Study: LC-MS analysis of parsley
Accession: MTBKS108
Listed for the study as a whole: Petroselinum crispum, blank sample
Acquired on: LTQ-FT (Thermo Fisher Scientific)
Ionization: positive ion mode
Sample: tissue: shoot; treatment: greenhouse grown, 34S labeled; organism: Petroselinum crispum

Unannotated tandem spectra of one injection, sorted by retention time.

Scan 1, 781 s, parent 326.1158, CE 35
127.0010	5
128.0369	4
144.9612	8
145.9467	7
162.8460	16
163.9659	15
248.1192	3
254.0166	9
268.1167	24
269.1797	100
270.1213	12
271.3390	10
272.1422	27
288.8983	15
289.8936	88
308.2667	5

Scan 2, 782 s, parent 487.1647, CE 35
289.0099	13
324.9418	100

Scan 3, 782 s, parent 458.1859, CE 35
228.3845	100
440.0244	68

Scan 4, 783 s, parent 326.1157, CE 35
126.9769	3
144.8831	6
145.9241	3
162.8468	12
164.0075	6
213.1011	3
252.8716	2
254.0930	2
259.8874	5
268.1526	25
269.1374	100
270.1421	12
271.0787	10
272.0623	8
288.8235	35
289.9424	25
306.9441	4
308.0316	5

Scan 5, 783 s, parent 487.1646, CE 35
233.7951	9
288.5207	9
324.4476	27
325.0984	100
340.8098	12

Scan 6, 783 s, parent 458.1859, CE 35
134.0033	100
236.2276	16
250.2469	30
271.1890	39
277.8061	36

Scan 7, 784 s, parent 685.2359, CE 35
427.1494	100
486.8188	88
643.0681	71

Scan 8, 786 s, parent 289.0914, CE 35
84.9406	2
96.8997	2
98.9974	4
109.0081	7
116.9992	9
124.0112	20
124.9269	22
125.9805	14
127.0227	100
144.8527	13
165.0507	2
181.0638	3
189.0700	2
193.0484	2
198.9832	3
206.9268	3
210.9745	9
223.0462	7
225.0841	4
229.0996	2
234.9384	4
241.1316	3
242.9913	5
252.9839	36
258.9971	3
261.0132	4
271.0230	81

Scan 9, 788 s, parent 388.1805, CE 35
127.0049	38
145.0807	26
162.9382	23
180.8822	2
208.1721	28
225.8471	23
258.8490	12
271.1097	24
271.8787	4
288.8954	67
289.8735	7
306.9260	8
324.7805	100
341.8607	4
342.8351	7
344.2703	10
352.1475	5
370.2476	13

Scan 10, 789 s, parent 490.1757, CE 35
147.9674	100
309.6744	5

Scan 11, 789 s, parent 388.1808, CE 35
127.0207	88
144.8760	68
172.1714	6
180.1247	8
198.1593	5
207.9468	64
226.0190	69
247.0626	5
255.2593	5
258.9353	25
266.2986	5
277.0136	8
289.2153	46
304.8428	3
307.1980	9
310.3591	7
324.2310	23
325.0138	100
329.1751	5
335.1089	2
341.7578	7
370.0674	8

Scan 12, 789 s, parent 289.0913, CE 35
96.9581	3
99.0102	8
108.9396	6
116.9020	9
123.9382	18
124.9452	18
126.1672	13
126.9129	98
145.0033	10
154.9119	2
162.8753	5
164.9783	3
168.9575	4
177.0593	2
180.9309	3
188.9454	3
193.1323	3
198.9876	3
207.1186	5
210.9907	11
222.9315	8
225.0855	8
228.9924	3
234.8668	4
241.0872	6
243.0460	5
253.0346	44
258.9550	4
260.9610	2
271.0446	100

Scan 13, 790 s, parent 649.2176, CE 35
632.1866	100

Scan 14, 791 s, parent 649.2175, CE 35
255.0314	100

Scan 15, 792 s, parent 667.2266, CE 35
224.1071	9
259.8059	7
271.1753	15
272.1110	23
289.0489	10
324.9160	100
326.1284	43
434.0286	15
486.9460	11
487.7081	42
648.5648	9
649.7465	39

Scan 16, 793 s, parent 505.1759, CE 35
161.1742	3
219.0154	6
251.1779	4
254.1820	5
271.2405	4
289.0168	14
290.0352	12
308.1517	6
313.2937	2
324.8569	42
326.0103	100
433.4757	5
486.0904	3
486.9135	7
487.5292	12

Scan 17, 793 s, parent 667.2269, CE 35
272.0142	11
288.9401	32
290.0668	11
325.0411	100
325.9600	70
486.2273	39
486.9360	15
487.9586	27
648.4186	65
649.5227	75

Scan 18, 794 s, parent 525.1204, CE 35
273.1332	2
354.2320	14
363.1254	100

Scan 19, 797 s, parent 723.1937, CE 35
486.4609	100

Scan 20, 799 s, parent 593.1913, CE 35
217.1187	3
229.0392	7
231.0603	13
248.7304	6
249.8797	5
255.2430	5
258.7987	3
284.9041	100
293.1218	4
308.8787	11
311.1479	26
329.1312	13
363.1719	4
387.2587	14
390.2025	5
404.7264	48
407.0260	4
422.8676	7
424.3751	2
424.9837	10
440.8047	19
443.0300	47
461.2285	14
574.9101	35

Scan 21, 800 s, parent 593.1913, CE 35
231.0323	14
281.2598	3
284.9334	92
290.0800	5
308.9054	13
310.9707	4
327.2084	3
328.7747	30
387.1448	3
404.8711	12
431.1718	5
440.9184	12
442.2755	7
443.0646	9
460.7675	100
461.5057	2
538.9277	5
575.1432	7

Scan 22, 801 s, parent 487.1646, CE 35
207.1322	100
232.9047	49
296.9130	49
368.0543	53

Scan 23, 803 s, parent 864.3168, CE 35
702.2837	100

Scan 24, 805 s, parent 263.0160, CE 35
84.0562	2
94.9561	4
99.9280	4
114.0784	6
114.9921	5
129.1360	28
130.1361	37
133.9799	12
138.9722	2
147.0954	59
148.1722	4
161.1102	5
171.9523	4
174.1772	3
175.1439	4
181.0421	3
185.1024	13
191.1506	5
198.8001	5
201.0707	25
203.0155	20
206.0991	12
206.9645	6
209.0656	15
215.9984	4
217.1156	22
218.1643	3
227.1423	45
228.1261	5
233.0826	4
240.1109	6
244.2570	19
245.0835	100
246.0759	15
253.8456	4

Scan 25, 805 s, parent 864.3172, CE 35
732.4606	100

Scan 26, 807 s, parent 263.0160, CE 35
128.9876	18
130.0365	26
134.0377	11
147.0751	90
161.1044	6
165.0553	2
172.9253	8
198.8950	4
201.1687	14
203.0124	4
209.0297	21
216.1324	4
217.1423	9
227.0970	55
230.1087	2
243.9191	10
245.0938	100
245.9929	9
254.1999	3

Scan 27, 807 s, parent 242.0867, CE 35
81.1050	19
96.9041	9
110.0057	6
111.0788	5
123.0386	4
126.9377	6
131.9315	5
135.8521	8
137.9793	4
146.0215	3
152.1586	9
154.9270	10
163.9026	5
169.1072	15
177.9147	4
185.2176	9
186.0395	4
194.8480	6
196.1901	48
198.0941	28
213.2273	4
214.9268	5
223.7977	100
224.8352	45

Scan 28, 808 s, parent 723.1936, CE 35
219.2466	26
364.0870	21
367.7349	45
381.0631	100
397.1982	16
542.4008	18
561.0467	10

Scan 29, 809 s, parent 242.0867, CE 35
81.1104	3
89.9234	4
94.9708	5
98.1095	10
100.9486	5
120.1187	3
122.8932	9
129.8688	3
152.0345	11
155.9965	2
157.0578	3
169.1811	5
177.8483	3
180.1079	4
181.0431	4
182.1302	24
186.1681	2
188.9266	9
196.0761	20
198.1036	12
200.2176	7
206.0852	5
207.1211	9
211.9714	7
214.0358	12
224.0790	100
225.0856	31

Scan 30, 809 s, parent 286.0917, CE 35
123.9331	100

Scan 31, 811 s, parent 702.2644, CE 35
195.9271	53
377.9761	28
480.3964	37
504.0161	31
525.3291	100
570.5916	56

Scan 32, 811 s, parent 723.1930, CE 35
268.0522	83
381.3423	83
470.8597	66
500.5345	100
561.1033	28

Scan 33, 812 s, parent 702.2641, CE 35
275.7180	8
438.3990	24
480.2258	27
570.2789	100
593.9581	21

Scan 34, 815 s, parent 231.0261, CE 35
69.9289	83
72.0963	17
80.9174	8
83.1065	11
92.9573	5
103.0083	13
111.0735	93
117.1197	6
118.9841	4
125.0494	10
129.0167	24
145.0822	7
147.1154	27
153.1665	23
157.8464	5
161.9281	6
166.1275	5
171.1686	100
173.1639	8
185.1738	22
186.9216	13
189.0980	3
194.0962	6
195.0126	23
199.0405	6
213.1852	73
213.9016	11

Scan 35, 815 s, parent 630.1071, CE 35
348.1530	4
394.0718	100
438.0284	79

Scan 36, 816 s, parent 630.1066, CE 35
394.1389	100
437.4677	5
438.0768	72

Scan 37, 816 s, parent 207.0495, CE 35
68.9957	2
88.9498	5
110.9122	2
123.0437	3
127.0130	19
128.9752	11
132.9835	12
142.9195	4
145.0166	4
147.0488	11
148.9629	3
151.1125	17
160.9236	20
162.8260	3
165.1088	4
171.1315	3
172.1403	3
177.0384	3
179.0907	16
184.0923	5
189.0996	100
190.0909	7
190.9894	8

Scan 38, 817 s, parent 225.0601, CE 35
104.9473	20
126.9556	2
147.0856	7
151.1935	2
153.0798	2
179.2092	4
183.2150	2
188.8252	11
190.0597	3
193.0650	2
203.8057	3
205.0286	3
206.9371	100
207.8816	47
209.9966	4

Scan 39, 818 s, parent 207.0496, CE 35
68.8850	3
86.9176	2
88.9020	8
99.0335	3
111.0121	3
123.1403	3
126.9402	13
128.9362	16
131.1341	4
132.9792	12
136.9795	2
140.8673	2
142.9058	5
145.1444	7
146.9172	14
149.0043	3
151.0390	20
158.9688	2
160.0660	4
160.9489	18
163.1349	3
164.9382	2
171.1321	4
172.1802	3
176.0792	7
177.1634	5
178.8617	17
189.0118	100
190.0500	11
191.0728	5
191.9430	6

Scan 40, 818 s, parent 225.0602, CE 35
95.1163	3
98.9490	6
104.9773	25
109.0312	5
122.8457	7
146.9709	49
165.0515	20
166.1657	14
168.2052	3
179.0858	21
181.0378	16
189.1575	37
189.9299	37
193.0047	6
197.0499	28
203.0004	5
206.2388	7
207.0479	100
208.0909	54
209.1160	3
210.8475	10
